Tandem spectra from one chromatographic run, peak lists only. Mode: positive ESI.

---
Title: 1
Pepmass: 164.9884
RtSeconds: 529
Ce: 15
mz: [120.083,109.417,121.084,148.646]
intensity: [100,97,65,44]

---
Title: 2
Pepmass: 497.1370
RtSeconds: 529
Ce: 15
mz: [268.051,164.988,186.106,180.983,270.049,269.054,209.036,176.874,224.062,346.134,166.987,127.032,208.976,194.014,274.946,269.062]
intensity: [100,30,22,15,14,11,7,6,5,5,5,5,5,5,2,2]

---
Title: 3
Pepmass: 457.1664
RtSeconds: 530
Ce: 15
mz: [184.090,186.106,230.095,127.033,185.099,310.113,326.110,113.107,185.094,186.086,199.114,143.028,339.016,125.017,398.093,187.108,153.010,128.036]
intensity: [100,46,27,24,17,15,13,11,10,8,6,4,4,4,4,3,3,3]

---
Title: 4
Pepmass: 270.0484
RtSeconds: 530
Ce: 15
mz: [227.913,174.074,253.144,179.232,179.208,176.973]
intensity: [100,74,60,50,40,38]

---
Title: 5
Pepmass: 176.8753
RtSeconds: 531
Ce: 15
mz: [176.876,160.077,147.988,117.054,137.955,117.026,168.113,106.985,129.047,115.078,140.084,174.853,136.020,161.106,141.170,148.077,115.016,160.038]
intensity: [100,50,49,43,38,32,28,28,24,24,23,23,22,22,21,20,19,19]

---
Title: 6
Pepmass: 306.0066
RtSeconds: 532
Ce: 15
mz: [184.087,185.082,124.074,246.932,244.164,251.041,184.092,227.094,113.109,169.864,167.081,250.969,163.962,248.985,262.181,127.031,192.065,213.229]
intensity: [100,89,84,71,46,46,41,41,40,40,38,38,37,37,34,33,33,30]

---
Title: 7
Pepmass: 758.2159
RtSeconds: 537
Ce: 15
mz: [281.050,341.017,221.083,176.875,282.050,207.033,503.106,266.997,429.086,355.068,283.049,326.965,430.086,415.030,758.212,342.020,147.063,178.873]
intensity: [100,55,40,38,37,34,24,22,21,20,17,15,15,12,12,12,12,11]

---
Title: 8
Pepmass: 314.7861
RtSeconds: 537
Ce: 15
mz: [176.876,178.872,141.063,224.929,222.171,180.064,195.158,176.826,177.224,226.214]
intensity: [100,20,4,3,3,2,2,2,2,2]

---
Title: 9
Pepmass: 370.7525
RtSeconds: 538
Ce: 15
mz: [176.875,178.874,190.852,355.068,177.877,177.107,306.283,177.146,253.986,267.003,248.992,287.141]
intensity: [100,27,6,4,4,4,3,3,2,2,2,2]

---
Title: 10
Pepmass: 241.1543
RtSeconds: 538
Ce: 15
mz: [241.154,184.092,113.106,196.098,172.110,109.999,203.147,213.159,107.062,116.074,126.998,128.084,110.998,157.099,225.121,166.990,168.104,158.081]
intensity: [100,80,31,22,13,13,12,12,11,10,10,10,9,9,8,8,8,8]

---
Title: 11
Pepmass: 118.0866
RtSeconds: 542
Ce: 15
mz: [102.090]
intensity: [100]

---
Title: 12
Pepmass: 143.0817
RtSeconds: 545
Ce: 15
mz: [141.145,123.875,113.030,143.084,125.865,138.869,137.074,100.077,110.915,110.969]
intensity: [100,71,69,64,48,48,40,38,33,29]

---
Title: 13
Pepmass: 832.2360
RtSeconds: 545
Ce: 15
mz: [355.069,281.051,266.999,221.084,356.069,341.018,207.032,221.089,326.965,282.050,400.983,415.034,357.068,342.015,147.068,147.063,429.094,327.967]
intensity: [100,62,42,36,33,17,15,14,14,13,11,9,9,7,7,7,6,5]

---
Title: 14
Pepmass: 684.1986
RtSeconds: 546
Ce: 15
mz: [341.014,429.087,355.069,221.084,342.017,207.032,266.996,281.049,147.067,324.986,343.016,430.088,149.045,684.197,356.070,225.046,282.048,431.088]
intensity: [100,82,58,55,55,44,37,33,23,22,21,19,19,12,11,11,11,11]

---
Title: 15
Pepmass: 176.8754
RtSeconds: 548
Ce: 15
mz: [122.080,149.080,170.968,173.126,148.029,174.088,108.045,161.159,124.001,137.097,153.954,121.090,146.043,152.061,162.837,167.082,106.064,101.122]
intensity: [100,97,89,86,78,78,76,70,68,65,65,62,59,59,57,54,51,49]

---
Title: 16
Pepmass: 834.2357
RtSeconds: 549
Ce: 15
mz: [355.070,357.066,221.084,281.053,282.051,356.062,267.000,356.073,147.067,222.085,341.016,283.051,342.016,207.035,223.083,176.877,358.068,415.034]
intensity: [100,91,79,64,45,37,36,36,36,33,31,31,29,21,19,18,18,17]

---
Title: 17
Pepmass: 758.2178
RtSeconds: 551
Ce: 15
mz: [281.051,341.017,282.051,147.066,221.085,415.035,355.066,207.032,266.999,503.108,283.049,149.046,429.088,505.099,326.962,430.087,176.875,343.015]
intensity: [100,52,34,25,24,16,15,13,12,11,11,10,9,8,7,7,7,6]

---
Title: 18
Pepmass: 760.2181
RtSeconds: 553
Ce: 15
mz: [281.050,282.050,283.049,341.018,147.066,343.016,221.084,342.015,284.051,505.104,207.032,430.091,760.215,355.070,266.996,415.039,416.035,417.037]
intensity: [100,65,45,44,33,24,23,22,19,17,16,15,15,14,13,12,12,11]

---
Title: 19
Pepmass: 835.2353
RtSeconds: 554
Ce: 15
mz: [356.070,357.067,355.068,221.086,283.047,266.997,281.049,590.610,282.052,359.062,281.055,222.086,326.965,341.023,149.044,147.068,356.056,343.011]
intensity: [100,99,78,37,36,33,32,29,29,27,25,24,22,22,21,18,17,15]

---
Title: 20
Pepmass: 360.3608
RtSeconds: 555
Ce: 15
mz: [268.297,268.302,269.302,228.170,121.066,142.053,196.132,349.715,328.943,326.981,117.068,330.979,276.177,308.788,360.356,324.995,163.076,285.157]
intensity: [100,53,52,32,25,25,21,17,16,16,15,15,14,14,14,14,13,13]

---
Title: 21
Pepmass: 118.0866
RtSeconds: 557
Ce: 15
mz: [112.815,118.085]
intensity: [100,51]

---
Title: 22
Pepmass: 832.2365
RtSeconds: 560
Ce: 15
mz: [355.070,281.050,221.083,266.998,356.068,341.019,415.035,282.051,342.018,147.065,832.233,429.086,357.069,400.984,222.086,503.107,430.087,326.966]
intensity: [100,63,56,35,30,26,22,20,14,13,13,12,11,9,9,9,9,9]

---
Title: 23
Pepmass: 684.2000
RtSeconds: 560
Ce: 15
mz: [341.017,429.088,207.033,221.084,342.017,343.017,266.998,147.065,281.050,430.082,400.980,684.205,355.076,355.068,324.986,208.033,431.085,430.093]
intensity: [100,68,43,35,32,31,30,28,27,18,18,18,18,16,13,12,12,11]

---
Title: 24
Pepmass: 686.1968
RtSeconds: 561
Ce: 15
mz: [341.015,431.087,343.015,342.014,221.083,429.091,266.998,207.034,222.083,356.071,430.090,357.074,268.002,341.025,430.081,686.192,344.013,147.064]
intensity: [100,69,63,61,56,47,44,37,36,34,30,25,25,25,24,22,21,21]

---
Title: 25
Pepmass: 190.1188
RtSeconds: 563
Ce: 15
mz: [144.112,107.049,135.043,130.091,174.099,146.097,164.105,109.084,160.098,144.120,149.108,145.080,151.025,133.013,176.107,121.028,134.069,160.077]
intensity: [100,76,53,46,39,37,35,32,30,29,25,24,24,23,22,21,20,18]

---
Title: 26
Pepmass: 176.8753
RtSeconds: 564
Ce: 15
mz: [154.067,160.024,104.986,142.182,118.847,160.801,172.151,165.140,136.116,122.079,119.968,138.946,121.838,146.137,149.084,108.939,159.989,160.204]
intensity: [100,81,69,63,44,43,43,39,37,36,33,33,32,29,27,26,26,24]

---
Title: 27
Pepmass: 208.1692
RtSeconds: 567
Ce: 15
mz: [192.137,208.168,193.144,193.138,148.078,162.096,163.101,176.109,176.104,194.147,177.116,178.121,194.176,122.957,165.117,192.999,153.142,180.066]
intensity: [100,60,34,16,11,10,10,10,9,8,7,7,6,5,5,5,5,5]

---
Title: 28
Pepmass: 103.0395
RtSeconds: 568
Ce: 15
mz: [101.387]
intensity: [100]

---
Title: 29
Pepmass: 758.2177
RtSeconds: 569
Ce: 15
mz: [281.051,341.017,221.085,147.066,282.052,326.963,207.032,415.036,429.091,342.017,355.067,356.069,149.045,266.998,503.100,758.227,503.112,343.019]
intensity: [100,48,27,27,27,23,23,22,21,21,19,11,10,9,8,8,7,7]

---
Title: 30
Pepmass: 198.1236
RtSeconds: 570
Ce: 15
mz: [138.950,122.072,111.060,165.092,102.093,126.128,157.992]
intensity: [100,57,43,42,36,36,28]

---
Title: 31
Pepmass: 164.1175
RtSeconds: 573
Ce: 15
mz: [103.096,103.040,104.042,164.118,102.093,146.845,103.101,102.090,155.115,104.095,145.106,151.111,140.059,112.925,118.131,125.987,135.876,104.091]
intensity: [100,98,92,47,25,22,22,16,15,13,12,10,10,7,7,7,7,5]

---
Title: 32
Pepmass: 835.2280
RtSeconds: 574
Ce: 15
mz: [356.074,281.048,357.067,355.069,282.050,222.084,147.067,268.996,266.995,221.083,356.066,283.049,223.083,341.015,417.029,208.029,328.965,416.041]
intensity: [100,98,95,75,65,53,39,35,34,31,30,28,28,24,21,19,19,18]

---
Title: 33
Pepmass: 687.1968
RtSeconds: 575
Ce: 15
mz: [341.014,343.008,221.083,343.017,433.080,283.049,342.016,325.987,207.032,209.029,429.090,357.077,344.016,222.085,176.874,271.977,282.051,327.985]
intensity: [100,82,79,78,68,66,66,66,60,60,58,56,54,53,52,50,43,40]

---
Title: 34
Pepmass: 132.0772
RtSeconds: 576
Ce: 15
mz: [112.971,120.926,125.158,110.065,111.959,124.936,110.969]
intensity: [100,90,77,68,61,58,55]

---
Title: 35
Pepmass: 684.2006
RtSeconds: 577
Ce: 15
mz: [341.018,429.087,355.071,207.032,342.016,221.085,281.052,266.998,430.088,147.067,356.068,400.984,343.015,267.999,431.082,324.986,684.200,431.092]
intensity: [100,44,39,38,35,31,29,28,23,21,18,17,16,14,12,10,9,9]

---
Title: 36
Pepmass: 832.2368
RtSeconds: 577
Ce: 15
mz: [355.070,281.049,221.084,266.998,341.018,147.065,282.051,832.237,356.074,221.089,415.037,356.066,429.085,326.965,222.086,283.049,416.037,357.072]
intensity: [100,52,49,32,30,22,18,17,14,13,13,12,11,9,9,9,7,7]

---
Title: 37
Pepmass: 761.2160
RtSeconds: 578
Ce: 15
mz: [281.053,282.052,283.047,207.032,341.017,343.011,208.032,221.083,355.068,282.046,505.101,356.068,209.031,416.043,431.087,147.066,328.962,267.002]
intensity: [100,57,57,45,44,39,36,33,28,27,26,23,20,20,18,16,16,16]

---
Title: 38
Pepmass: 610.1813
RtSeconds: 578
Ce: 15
mz: [355.069,281.051,221.084,267.000,356.068,281.045,260.120,285.011,147.065,266.995,221.090,149.046,326.964,357.070,327.963,335.167,127.088,415.040]
intensity: [100,95,71,69,34,30,26,26,25,24,21,20,20,19,18,18,17,17]

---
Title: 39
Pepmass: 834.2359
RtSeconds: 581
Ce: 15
mz: [355.068,221.086,356.069,281.050,357.067,282.047,267.002,283.049,341.017,147.066,207.033,282.054,342.024,358.072,266.994,431.080,834.245,429.084]
intensity: [100,92,87,86,58,35,28,27,26,23,23,20,18,15,15,15,14,14]

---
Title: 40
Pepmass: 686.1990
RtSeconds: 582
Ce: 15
mz: [341.018,221.085,431.086,343.013,207.032,355.071,342.016,281.049,147.065,344.018,222.086,268.000,282.048,401.981,431.095,361.024,356.070,357.067]
intensity: [100,78,67,49,45,45,43,29,29,28,24,21,20,20,20,18,17,16]

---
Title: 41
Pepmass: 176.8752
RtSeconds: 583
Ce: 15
mz: [120.056,109.078,149.080,158.845,163.094]
intensity: [100,74,65,65,65]

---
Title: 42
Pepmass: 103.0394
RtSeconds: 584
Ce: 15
mz: [101.328]
intensity: [100]

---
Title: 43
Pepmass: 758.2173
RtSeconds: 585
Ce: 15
mz: [281.049,341.015,221.084,282.052,207.032,147.065,355.069,415.036,326.965,758.218,429.089,283.048,503.103,266.999,342.016,343.016,148.066,149.044]
intensity: [100,39,33,26,21,20,18,17,17,15,13,13,12,12,11,7,7,6]

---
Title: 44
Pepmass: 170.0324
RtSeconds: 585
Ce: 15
mz: [155.086,134.584,138.946,145.319]
intensity: [100,65,65,65]

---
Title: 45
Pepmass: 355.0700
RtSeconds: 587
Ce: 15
mz: [266.997,267.998,324.984,355.070,255.951,342.018,261.085,266.991,267.992,176.877,339.190,160.050,178.093,151.053,180.085,250.958,326.964,222.937]
intensity: [100,85,53,46,44,43,40,40,36,34,33,32,31,30,30,30,30,29]

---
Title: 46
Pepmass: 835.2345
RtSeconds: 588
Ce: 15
mz: [355.071,357.065,356.068,281.049,343.014,221.085,341.016,266.996,342.016,283.048,358.069,147.068,282.050,835.240,223.079,284.049,147.063,267.996]
intensity: [100,90,73,62,58,53,50,43,35,32,31,28,27,27,27,27,24,24]

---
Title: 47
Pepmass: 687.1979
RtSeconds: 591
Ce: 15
mz: [341.021,342.016,343.013,357.061,283.048,344.021,431.084,431.093,355.067,176.875,432.082,221.084,207.030,282.051,268.994,223.080,416.038,149.061]
intensity: [100,94,93,59,50,39,38,38,35,33,32,31,30,30,27,25,23,23]

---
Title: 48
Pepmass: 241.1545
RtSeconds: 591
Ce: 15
mz: [241.154,196.099,144.101,171.093,168.102,194.977,114.054,179.016,105.065,169.092,191.004,200.120,201.067,194.958]
intensity: [100,28,21,17,13,10,9,9,8,7,7,7,7,7]

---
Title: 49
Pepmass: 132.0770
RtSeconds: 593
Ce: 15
mz: [100.929,113.000,132.079,125.063,114.065,113.154,111.136,120.069,118.988,117.074,105.111,128.965,124.014]
intensity: [100,46,46,45,43,38,36,36,29,28,25,25,24]

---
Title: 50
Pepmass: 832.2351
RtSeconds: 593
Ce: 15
mz: [281.050,355.069,221.084,266.997,341.017,356.068,357.065,207.032,282.050,147.066,415.033,342.015,326.962,429.087,222.086,832.231,283.047,400.980]
intensity: [100,100,65,35,32,26,25,23,23,19,16,13,13,12,12,11,11,8]

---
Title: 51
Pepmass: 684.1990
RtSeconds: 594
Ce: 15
mz: [341.015,429.086,207.033,281.049,266.998,355.067,221.086,147.066,342.016,430.086,400.982,684.197,324.984,221.081,343.011,342.023,356.070,357.067]
intensity: [100,47,37,35,34,28,26,23,23,20,20,19,18,17,16,14,13,11]

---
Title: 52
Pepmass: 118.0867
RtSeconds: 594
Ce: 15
mz: [118.090,102.682,118.084]
intensity: [100,58,31]

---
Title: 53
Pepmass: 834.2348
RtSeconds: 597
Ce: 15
mz: [355.069,281.051,356.070,357.065,221.083,282.049,283.049,266.998,341.017,342.018,147.066,834.231,343.018,268.994,417.036,356.062,222.088,328.964]
intensity: [100,90,85,57,51,45,45,34,30,27,24,23,22,19,19,18,17,17]

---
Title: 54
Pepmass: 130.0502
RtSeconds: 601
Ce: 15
mz: [122.845,108.134,123.010,119.151,111.153,115.926,110.106,109.138,112.043,108.032,120.084]
intensity: [100,90,87,67,63,62,60,59,56,27,22]

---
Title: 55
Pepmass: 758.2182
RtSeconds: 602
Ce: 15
mz: [281.050,341.018,221.085,147.066,429.087,283.048,207.035,342.017,415.035,355.066,430.088,282.046,267.001,326.968,282.053,503.105,324.986,207.030]
intensity: [100,42,23,21,17,14,14,13,12,12,11,11,10,10,9,9,8,7]

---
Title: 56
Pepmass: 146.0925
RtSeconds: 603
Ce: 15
mz: [102.095,123.740,131.052]
intensity: [100,90,56]

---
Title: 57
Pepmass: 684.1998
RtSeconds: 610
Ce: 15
mz: [341.017,429.088,221.084,355.070,207.033,266.999,342.016,147.065,281.049,684.203,324.986,343.013,430.089,149.046,281.055,400.980,359.025,356.072]
intensity: [100,68,47,37,35,35,30,26,24,20,19,18,17,16,14,13,11,11]

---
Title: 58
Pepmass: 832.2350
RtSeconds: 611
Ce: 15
mz: [355.069,281.051,221.084,356.068,341.016,282.052,266.998,147.066,357.064,415.036,207.032,832.232,357.072,149.046,342.017,223.081,299.065,222.081]
intensity: [100,75,49,41,40,27,22,19,17,17,15,14,10,9,9,7,6,6]

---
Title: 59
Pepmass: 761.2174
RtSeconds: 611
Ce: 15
mz: [281.050,283.049,282.052,343.015,147.065,221.084,342.014,341.018,223.086,431.086,284.051,222.086,344.019,326.968,207.033,761.220,356.074,327.966]
intensity: [100,58,42,35,32,30,29,28,25,23,22,20,20,18,17,17,16,14]

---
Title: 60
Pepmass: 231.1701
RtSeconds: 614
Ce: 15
mz: [231.170,131.090,151.864,111.057,174.128,132.082,157.073,133.099,218.159,129.056,189.102,140.035,144.141,198.977,194.115,186.127,216.131,172.996]
intensity: [100,44,40,36,33,32,29,28,27,26,24,23,23,23,22,19,19,19]

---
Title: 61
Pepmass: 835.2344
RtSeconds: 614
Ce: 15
mz: [356.071,221.085,355.068,357.065,282.050,281.048,358.068,283.045,268.996,207.031,281.055,222.087,343.022,147.062,341.017,342.024,148.065,416.044]
intensity: [100,73,56,46,38,31,27,22,22,19,19,18,14,13,13,13,12,12]

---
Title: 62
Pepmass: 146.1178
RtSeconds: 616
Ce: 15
mz: [146.117,131.072,100.991,144.018,111.893,120.933,122.162,123.933,138.877,112.897,136.898,111.983,128.070,128.104]
intensity: [100,48,37,34,32,29,25,25,22,17,16,15,15,12]

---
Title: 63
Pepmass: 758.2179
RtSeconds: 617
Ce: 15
mz: [281.050,341.016,282.052,221.084,207.032,147.066,326.965,758.222,429.087,355.068,415.038,503.109,222.087,342.017,283.052,149.046,343.014,356.067]
intensity: [100,39,31,26,23,20,17,15,13,13,13,10,9,8,7,6,6,6]

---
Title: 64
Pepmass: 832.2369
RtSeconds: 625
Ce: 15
mz: [355.069,281.051,356.070,221.084,357.069,207.033,341.015,266.997,282.050,415.035,832.234,400.983,147.065,429.086,222.084,430.090,342.018,268.000]
intensity: [100,98,49,47,28,24,20,18,18,16,15,14,13,13,12,11,10,9]

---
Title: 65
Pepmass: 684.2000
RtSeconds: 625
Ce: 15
mz: [341.017,355.067,342.018,221.084,266.998,429.088,430.087,281.050,147.065,207.035,207.030,400.983,356.069,267.996,343.018,324.985,222.085,431.082]
intensity: [100,38,38,34,33,24,19,17,17,15,13,13,12,11,10,9,8,7]

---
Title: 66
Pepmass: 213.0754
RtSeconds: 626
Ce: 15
mz: [175.104,127.050,173.996,166.158,196.081,180.102,183.089,198.150,127.097,137.144,170.064,198.126,138.091,142.124]
intensity: [100,91,71,70,67,65,65,56,53,50,47,47,41,41]

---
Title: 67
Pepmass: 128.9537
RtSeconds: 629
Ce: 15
mz: [102.029,124.872,100.009,103.008,125.116,119.947,112.972,110.133]
intensity: [100,93,72,72,69,59,47,44]

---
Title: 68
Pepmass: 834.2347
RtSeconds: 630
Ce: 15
mz: [355.067,281.051,221.084,356.069,357.069,282.052,283.048,834.241,357.062,342.019,341.018,148.068,147.066,266.999,207.032,431.083,402.985,149.068]
intensity: [100,92,64,53,44,44,34,33,30,27,26,22,21,18,13,12,12,12]

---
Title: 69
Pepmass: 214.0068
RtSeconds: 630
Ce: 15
mz: [120.118,214.006,198.091,142.104,158.108,117.073,120.092,133.086,180.941]
intensity: [100,65,62,55,53,50,47,40,30]

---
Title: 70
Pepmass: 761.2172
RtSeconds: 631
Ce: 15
mz: [281.051,282.051,283.046,343.020,207.036,761.220,221.083,341.014,342.027,149.044,343.010,147.067,328.965,505.107,284.048,222.083,266.996,357.072]
intensity: [100,67,45,29,25,23,21,20,18,18,17,17,17,16,16,15,15,14]

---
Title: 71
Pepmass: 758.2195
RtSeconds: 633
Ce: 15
mz: [281.050,341.017,221.085,282.051,207.032,503.107,355.067,147.065,415.038,326.966,342.020,283.044,267.000,429.086,758.220,149.046,504.104,324.988]
intensity: [100,48,25,25,24,21,20,19,18,16,15,14,12,11,11,9,8,7]

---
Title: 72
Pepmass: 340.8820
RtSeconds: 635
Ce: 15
mz: [128.955,240.234,324.980,296.922,326.972,154.116,325.993,124.943,210.093,103.022,296.291,204.086,153.855,326.961,164.977,326.948,141.062,236.148]
intensity: [100,27,14,13,9,8,7,7,6,5,5,5,5,5,4,4,4,4]

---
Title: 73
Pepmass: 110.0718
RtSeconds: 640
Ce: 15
mz: [110.073]
intensity: [100]

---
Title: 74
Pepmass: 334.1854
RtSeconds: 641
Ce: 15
mz: [334.184,137.061,109.068,226.879,109.063,202.975,184.966,128.952,158.948,221.020,241.268,196.113,137.067,140.940,154.088,240.270,308.954,124.948]
intensity: [100,58,43,43,37,35,30,27,26,25,24,22,19,18,17,17,15,14]

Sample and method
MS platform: Waters SYNAPT G2-S
